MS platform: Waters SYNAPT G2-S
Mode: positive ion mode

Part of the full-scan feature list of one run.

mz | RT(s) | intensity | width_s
761.604 | 952 | 4.7e4 | 17
689.644 | 952 | 1.3e4 | 20
766.691 | 955 | 3.6e5 | 14
771.646 | 955 | 3.0e5 | 14
787.621 | 955 | 2.2e5 | 14
493.424 | 955 | 9.7e4 | 35
830.721 | 955 | 2.3e4 | 20
835.678 | 955 | 1.6e4 | 17
851.653 | 955 | 1.5e4 | 20
792.707 | 959 | 6.1e5 | 17
797.662 | 959 | 3.3e5 | 14
813.636 | 959 | 2.6e5 | 14
775.619 | 959 | 6.1e4 | 17
977.798 | 959 | 1.9e4 | 23
677.644 | 959 | 1.8e4 | 20
818.722 | 963 | 4.0e5 | 17
823.678 | 963 | 1.8e5 | 17
839.653 | 963 | 1.6e5 | 17
754.691 | 963 | 1.1e5 | 17
896.769 | 963 | 9.3e4 | 12
759.646 | 963 | 7.5e4 | 17
481.425 | 963 | 6.8e4 | 38
917.699 | 963 | 4.2e4 | 23
561.560 | 963 | 4.0e4 | 18
901.724 | 963 | 4.0e4 | 17
880.747 | 963 | 1.4e4 | 12
503.107 | 963 | 1.3e4 | 142
780.706 | 966 | 6.5e5 | 12
785.662 | 966 | 3.4e5 | 17
547.472 | 966 | 3.1e5 | 34
801.636 | 966 | 2.6e5 | 17
507.441 | 966 | 1.4e5 | 35
865.666 | 966 | 4.2e4 | 15
535.544 | 966 | 3.5e4 | 18
870.751 | 966 | 3.1e4 | 18
511.463 | 966 | 2.1e4 | 37
875.707 | 966 | 1.5e4 | 23
891.677 | 966 | 1.5e4 | 32
713.678 | 966 | 1.5e4 | 12
806.723 | 969 | 9.1e5 | 12
535.472 | 969 | 6.1e5 | 29
811.678 | 969 | 4.4e5 | 12
827.652 | 969 | 3.5e5 | 12
844.738 | 969 | 1.0e5 | 15
849.693 | 969 | 4.7e4 | 15
534.460 | 969 | 2.1e4 | 35
691.660 | 969 | 1.9e4 | 18
965.837 | 969 | 1.4e4 | 18
768.706 | 972 | 4.5e5 | 12
832.738 | 972 | 3.5e5 | 12
495.440 | 972 | 3.3e5 | 32
773.662 | 972 | 2.4e5 | 12
789.636 | 972 | 1.6e5 | 12
837.693 | 972 | 1.5e5 | 12
561.488 | 972 | 1.5e5 | 29
853.668 | 972 | 1.3e5 | 12
794.721 | 975 | 1.7e6 | 12
799.677 | 975 | 7.1e5 | 12
815.651 | 975 | 5.4e5 | 12
858.754 | 975 | 5.2e4 | 18
863.709 | 975 | 2.0e4 | 18
879.683 | 975 | 1.9e4 | 18
549.558 | 975 | 1.8e4 | 20
820.737 | 978 | 2.0e6 | 12
825.694 | 978 | 7.8e5 | 12
841.667 | 978 | 6.9e5 | 12
521.456 | 978 | 5.7e5 | 32
1005.829 | 978 | 4.7e4 | 21
844.675 | 978 | 2.6e4 | 12
285.242 | 978 | 2.5e4 | 46
1021.804 | 978 | 1.7e4 | 18
625.539 | 978 | 1.4e4 | 26
846.753 | 981 | 9.3e5 | 14
782.722 | 981 | 5.4e5 | 14
509.456 | 981 | 4.9e5 | 37
851.709 | 981 | 2.7e5 | 14
898.784 | 981 | 2.6e5 | 14
867.683 | 981 | 2.3e5 | 14
872.769 | 981 | 2.1e5 | 17
787.678 | 981 | 2.1e5 | 14
803.651 | 981 | 1.4e5 | 14
919.715 | 981 | 7.9e4 | 14
877.724 | 981 | 6.9e4 | 17
893.698 | 981 | 6.2e4 | 17
599.502 | 981 | 4.7e4 | 14
573.487 | 981 | 4.7e4 | 37
311.257 | 981 | 4.2e4 | 46
808.738 | 984 | 1.6e6 | 14
813.694 | 984 | 6.2e5 | 14
829.668 | 984 | 5.1e5 | 14
834.754 | 988 | 1.6e6 | 14
839.709 | 988 | 5.3e5 | 14
855.683 | 988 | 4.8e5 | 14
865.725 | 988 | 1.3e5 | 14
881.700 | 988 | 1.1e5 | 17
299.258 | 988 | 3.6e4 | 50
563.574 | 988 | 3.3e4 | 17
589.591 | 988 | 3.3e4 | 17
523.471 | 991 | 1.6e6 | 32
796.737 | 991 | 1.4e6 | 14
